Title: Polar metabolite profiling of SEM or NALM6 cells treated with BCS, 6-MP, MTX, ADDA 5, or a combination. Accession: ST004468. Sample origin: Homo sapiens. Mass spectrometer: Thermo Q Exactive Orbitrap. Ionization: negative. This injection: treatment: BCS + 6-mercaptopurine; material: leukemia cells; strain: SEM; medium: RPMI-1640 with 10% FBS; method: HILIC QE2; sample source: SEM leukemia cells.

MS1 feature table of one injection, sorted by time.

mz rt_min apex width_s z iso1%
257.990 1.89 2.6e5 3 - -
275.013 1.89 2.6e5 3 - -
473.074 1.89 2.5e5 3 - -
230.995 1.89 2.5e5 4 - -
269.212 1.89 2.5e5 4 - -
251.096 1.89 2.4e5 4 - -
236.106 1.89 2.4e5 5 - -
303.016 1.89 2.4e5 3 - -
106.997 1.89 2.3e5 6 - -
229.987 1.89 2.3e5 4 - -
339.200 1.89 2.3e5 5 - -
297.243 1.89 2.2e5 3 - -
253.217 1.89 2.2e5 4 - -
288.016 1.89 2.2e5 8 - -
249.186 1.89 2.1e5 3 - -
396.962 1.89 2.1e5 4 - -
416.947 1.89 2.0e5 4 - -
105.752 1.89 2.0e5 6 - -
393.769 1.89 1.9e5 4 - -
305.977 1.89 1.9e5 3 - -
231.990 1.89 1.8e5 8 - -
277.975 1.89 1.8e5 4 - -
235.171 1.89 1.7e5 4 - -
854.598 1.89 1.6e5 4 - -
310.174 1.91 3.5e5 3 - -
248.080 1.91 2.9e5 10 2 50
318.998 1.91 2.5e5 8 - -
239.130 1.91 1.7e5 10 - -
91.030 1.94 1.1e6 13 - -
136.053 1.94 1.0e6 6 - -
122.037 1.94 9.7e5 6 - -
98.025 1.94 8.4e5 4 - -
121.053 1.94 8.1e5 6 - -
99.020 1.94 7.7e5 4 - -
125.037 1.94 7.5e5 6 - -
145.053 1.94 6.0e5 6 - -
108.022 1.94 5.7e5 4 - -
107.026 1.94 5.1e5 4 - -
86.025 1.94 4.9e5 9 - -
131.038 1.94 4.1e5 4 - -
114.021 1.94 3.8e5 9 - -
152.048 1.94 3.6e5 4 - -
111.058 1.94 3.0e5 10 - -
189.079 1.94 2.7e5 9 - -
191.058 1.94 2.2e5 4 - -
257.981 1.96 7.9e5 7 - -
275.980 1.96 1.3e6 4 - -
233.155 1.96 2.4e5 4 - -
213.187 1.96 1.8e5 12 - -
283.264 1.98 2.6e6 4 1 21
307.989 1.98 2.3e6 4 - -
309.171 1.98 1.6e6 4 - -
260.993 1.98 1.3e6 4 - -
335.009 1.98 1.1e6 4 1 18
259.984 1.98 8.5e5 4 - -
224.003 1.98 7.9e5 4 - -
256.237 1.98 7.2e5 4 - -
447.135 1.98 4.6e5 4 - -
379.027 1.98 3.9e5 3 - -
365.990 1.98 3.9e5 4 - -
244.009 1.98 3.2e5 4 - -
393.023 1.98 3.0e5 4 1 19
281.249 1.98 2.6e5 4 - -
584.358 1.98 2.4e5 3 - -
549.960 1.98 2.4e6 7 - -
820.575 1.98 1.9e6 9 - -
276.988 1.98 1.8e6 4 - -
374.246 1.98 1.6e6 4 1 22
548.966 1.98 1.3e6 7 - -
456.974 1.98 1.1e6 4 1 17
766.545 1.98 1.1e6 9 - -
349.978 1.98 6.6e5 4 - -
199.171 1.98 5.5e5 15 - -
290.991 1.98 4.0e5 3 - -
325.185 1.98 3.8e5 3 - -
332.975 1.98 3.5e5 5 - -
379.204 1.98 3.4e5 2 1 21
223.029 1.98 3.0e5 8 - -
528.273 1.98 2.9e5 4 - -
503.973 1.98 2.5e5 4 - -
378.817 1.98 2.2e5 2 - -
439.113 1.98 2.1e5 6 - -
380.035 1.98 1.9e5 7 - -
221.155 1.98 1.7e5 4 - -
239.060 1.98 1.6e5 3 - -
171.140 2.03 1.3e6 16 - -
498.289 2.03 3.4e5 4 - -
765.532 2.03 2.5e5 6 - -
270.208 2.03 2.0e5 6 - -
334.972 2.03 1.7e5 4 - -
221.155 2.03 1.6e5 6 - -
550.963 2.05 5.1e5 7 - -
274.003 2.06 1.3e6 5 - -
165.042 2.06 8.9e5 18 - -
258.008 2.06 8.5e5 5 1 8
639.901 2.06 2.2e5 13 - -
350.985 2.06 2.1e5 9 - -
168.985 2.06 2.0e5 41 - -
269.139 2.06 1.9e5 6 - -
194.046 2.06 1.8e5 9 - -
379.201 2.06 1.6e5 2 - -
257.982 2.08 1.4e6 4 1 12
333.092 2.11 1.5e6 7 1 19
316.040 2.11 6.1e5 4 1 11
376.062 2.13 2.0e5 15 - -
242.053 2.13 2.1e6 7 1 11
289.102 2.13 9.9e5 11 1 17
193.053 2.13 4.4e5 12 - -
212.013 2.13 4.0e5 12 - -
120.022 2.13 3.8e5 13 - -
90.010 2.13 3.3e5 12 - -
332.072 2.13 2.6e5 15 - -
556.327 2.13 2.4e5 6 - -
221.083 2.13 2.1e5 9 - -
229.959 2.13 1.8e5 14 - -
124.017 2.13 1.7e5 10 - -
143.109 2.16 1.8e6 15 1 7
149.011 2.16 2.4e5 16 - -
211.098 2.16 1.8e5 12 - -
73.017 2.16 1.7e5 7 - -
272.063 2.18 2.8e6 7 1 15
394.966 2.18 2.3e6 6 1 16
257.982 2.18 1.9e6 6 1 12
254.052 2.18 1.4e6 6 1 11
272.050 2.18 1.3e6 9 - -
151.011 2.18 9.2e5 16 - -
378.023 2.18 8.1e5 8 - -
284.050 2.18 7.4e5 10 1 13
123.016 2.18 6.5e5 13 - -
165.032 2.18 4.3e5 15 - -
334.033 2.18 4.3e5 3 - -
848.607 2.18 4.0e5 18 - -
245.972 2.18 3.7e5 3 - -
138.987 2.18 3.3e5 9 - -
178.063 2.18 3.3e5 7 - -
152.019 2.18 3.3e5 13 - -
448.307 2.18 3.2e5 6 1 16
146.037 2.18 3.0e5 18 - -
219.176 2.18 2.7e5 19 - -
154.982 2.18 2.5e5 37 - -
177.043 2.18 2.3e5 6 - -
213.079 2.18 2.2e5 32 - -
819.563 2.18 2.0e5 15 - -
173.119 2.18 1.7e5 15 - -
136.024 2.18 1.7e5 10 - -
107.037 2.21 1.2e6 12 - -
121.053 2.21 9.4e5 21 - -
122.037 2.21 8.6e5 7 - -
125.037 2.21 8.3e5 13 - -
98.025 2.21 7.8e5 16 - -
111.021 2.21 6.9e5 19 - -
82.041 2.21 6.3e5 13 - -
81.046 2.21 5.8e5 25 - -
175.064 2.21 5.4e5 13 - -
110.037 2.21 5.3e5 27 - -
85.004 2.21 5.2e5 25 - -
99.020 2.21 4.6e5 25 - -
110.026 2.21 4.4e5 27 - -
96.009 2.21 4.2e5 15 - -
152.048 2.21 3.8e5 7 - -
97.041 2.21 3.7e5 7 - -
114.021 2.21 3.2e5 21 - -
88.004 2.21 3.0e5 16 - -
135.022 2.21 2.9e5 12 - -
138.032 2.21 2.8e5 7 - -
127.053 2.21 2.6e5 6 - -
126.032 2.21 2.5e5 4 - -
179.059 2.21 2.4e5 7 - -
162.032 2.21 2.0e5 6 - -
185.119 2.21 2.0e5 16 - -
93.009 2.21 2.0e5 13 - -
72.993 2.21 1.9e5 10 - -
139.016 2.21 1.9e5 19 - -
108.058 2.21 1.8e5 6 - -
127.016 2.21 1.7e5 6 - -
129.094 2.23 2.2e6 9 - -
303.064 2.23 1.0e6 10 - -
457.054 2.23 6.2e5 9 1 19
197.997 2.23 4.0e5 13 - -
147.031 2.23 3.1e5 27 - -
226.182 2.23 3.1e5 11 - -
304.057 2.23 2.8e5 10 1 9
413.064 2.23 2.2e5 9 1 15
393.981 2.23 2.2e5 10 1 17
366.064 2.23 2.1e5 6 1 10
182.039 2.23 2.1e5 7 - -
74.025 2.25 3.1e5 22 - -
132.058 2.30 1.5e6 21 - -
228.161 2.30 1.5e6 6 1 11
91.030 2.30 1.3e6 27 - -
148.053 2.30 1.2e6 13 - -
134.037 2.30 1.1e6 13 - -
124.053 2.30 9.5e5 13 - -
120.058 2.30 8.5e5 27 - -
163.064 2.30 8.3e5 27 - -
133.053 2.30 7.7e5 13 - -
92.025 2.30 7.4e5 27 - -
171.104 2.30 6.6e5 15 - -
118.043 2.30 5.9e5 27 - -
171.069 2.30 5.8e5 21 - -
